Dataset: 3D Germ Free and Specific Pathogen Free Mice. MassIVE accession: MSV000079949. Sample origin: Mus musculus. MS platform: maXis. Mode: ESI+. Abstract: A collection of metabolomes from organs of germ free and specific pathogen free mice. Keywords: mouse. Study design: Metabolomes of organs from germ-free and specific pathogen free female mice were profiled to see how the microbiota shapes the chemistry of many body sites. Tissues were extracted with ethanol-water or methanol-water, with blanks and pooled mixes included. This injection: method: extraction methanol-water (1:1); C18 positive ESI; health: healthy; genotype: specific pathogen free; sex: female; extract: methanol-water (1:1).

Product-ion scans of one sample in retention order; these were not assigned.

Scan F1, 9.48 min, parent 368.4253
m/z: 95.087,96.092,109.099,123.078,137.133,149.136,184.076,184.187,184.885,187.021,196.178,230.990,245.102,247.245,261.064,286.183,295.157,324.325,325.330,349.282,352.391,368.425
Relative intensity: 100,106,91,81,81,84,167,127,91,101,98,105,71,115,86,106,93,414,149,79,69,1000

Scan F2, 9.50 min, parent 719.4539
m/z: 110.033,184.073,233.172,254.160,255.124,277.175,288.164,306.168,316.159,352.176,357.164,447.281,577.517,578.518,657.405,658.423,659.433,661.787,663.407,716.442,717.427,719.457
Relative intensity: 172,1000,321,169,239,169,221,231,269,241,177,189,348,199,187,331,383,201,169,246,211,885

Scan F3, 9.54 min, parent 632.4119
m/z: 70.072,203.075,216.141,233.083,249.104,262.147,266.133,280.156,288.154,290.137,293.170,306.135,308.152,309.152,358.217,460.268,516.324,520.292,572.392,573.391,630.401,632.412
Relative intensity: 97,103,137,108,96,222,121,132,122,135,109,124,188,122,109,178,161,104,341,129,409,1000

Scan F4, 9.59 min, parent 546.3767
m/z: 135.081,137.063,140.076,165.052,167.074,183.065,185.109,201.076,203.019,207.066,225.072,297.213,325.090,377.194,434.253,437.216,489.313,491.322,543.423,544.356,544.428,546.376
Relative intensity: 62,132,65,105,102,156,70,148,64,64,75,65,93,95,400,82,157,68,170,110,123,1000

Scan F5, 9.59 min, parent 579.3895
m/z: 86.095,140.044,159.102,189.094,301.205,309.083,320.233,327.261,335.264,365.177,409.255,410.330,465.241,465.418,467.269,467.311,503.297,516.010,535.384,576.422,577.373,579.388
Relative intensity: 108,123,115,102,121,108,108,134,104,104,112,112,246,117,201,121,158,143,112,104,289,1000

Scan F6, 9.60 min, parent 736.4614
m/z: 86.103,90.056,109.078,149.019,164.011,184.072,185.078,186.223,227.127,251.127,303.230,316.158,397.276,407.307,440.288,467.891,521.397,654.468,679.413,713.526,734.587,736.460
Relative intensity: 137,114,97,99,109,1000,220,105,95,122,110,99,102,104,112,105,107,152,95,95,155,174

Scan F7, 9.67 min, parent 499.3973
m/z: 107.083,109.111,116.075,124.086,131.052,142.172,153.134,177.100,177.119,179.143,191.025,205.194,207.135,226.076,281.181,289.217,314.189,409.263,411.176,457.360,468.334,499.400
Relative intensity: 95,135,121,102,112,86,90,97,93,115,97,95,101,110,99,90,93,95,124,91,102,1000

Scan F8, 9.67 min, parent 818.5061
m/z: 98.988,104.109,107.968,184.071,187.824,200.120,207.991,296.151,332.189,339.162,392.212,403.177,410.761,431.354,508.416,626.545,646.404,648.427,758.489,759.477,816.489,818.501
Relative intensity: 153,118,126,309,136,134,122,124,186,144,124,115,122,122,128,115,122,118,115,190,161,1000

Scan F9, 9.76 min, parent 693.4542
m/z: 153.070,167.083,175.151,211.084,239.191,283.274,305.143,307.182,337.250,346.198,355.262,397.224,413.317,505.362,560.387,565.353,630.302,630.412,690.424,691.335,691.445,693.455
Relative intensity: 125,122,113,108,108,108,106,118,124,106,152,109,118,274,108,113,108,138,120,124,296,1000

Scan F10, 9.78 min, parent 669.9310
m/z: 87.045,129.081,200.122,203.137,254.135,255.152,258.161,280.150,290.133,316.199,335.191,340.202,341.193,371.243,380.169,418.243,477.319,485.300,568.416,666.470,667.469,669.927
Relative intensity: 445,321,555,311,325,359,364,742,335,316,378,311,732,459,354,335,493,325,622,321,383,1000

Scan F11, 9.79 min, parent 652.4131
m/z: 154.081,223.096,224.095,262.149,284.147,290.139,396.272,397.274,418.255,419.256,456.287,478.279,479.279,508.400,568.415,569.424,590.400,591.402,592.409,649.402,650.422,652.419
Relative intensity: 178,359,257,200,416,156,371,142,177,157,142,270,150,181,411,199,905,418,160,234,1000,297

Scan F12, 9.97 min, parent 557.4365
m/z: 107.048,123.886,126.026,128.033,140.044,163.166,166.097,224.057,236.128,241.076,283.113,317.181,377.101,385.294,386.282,387.241,413.264,429.298,443.286,498.359,555.418,557.437
Relative intensity: 80,86,104,86,82,88,82,80,84,86,83,118,93,86,95,96,121,91,167,167,183,1000
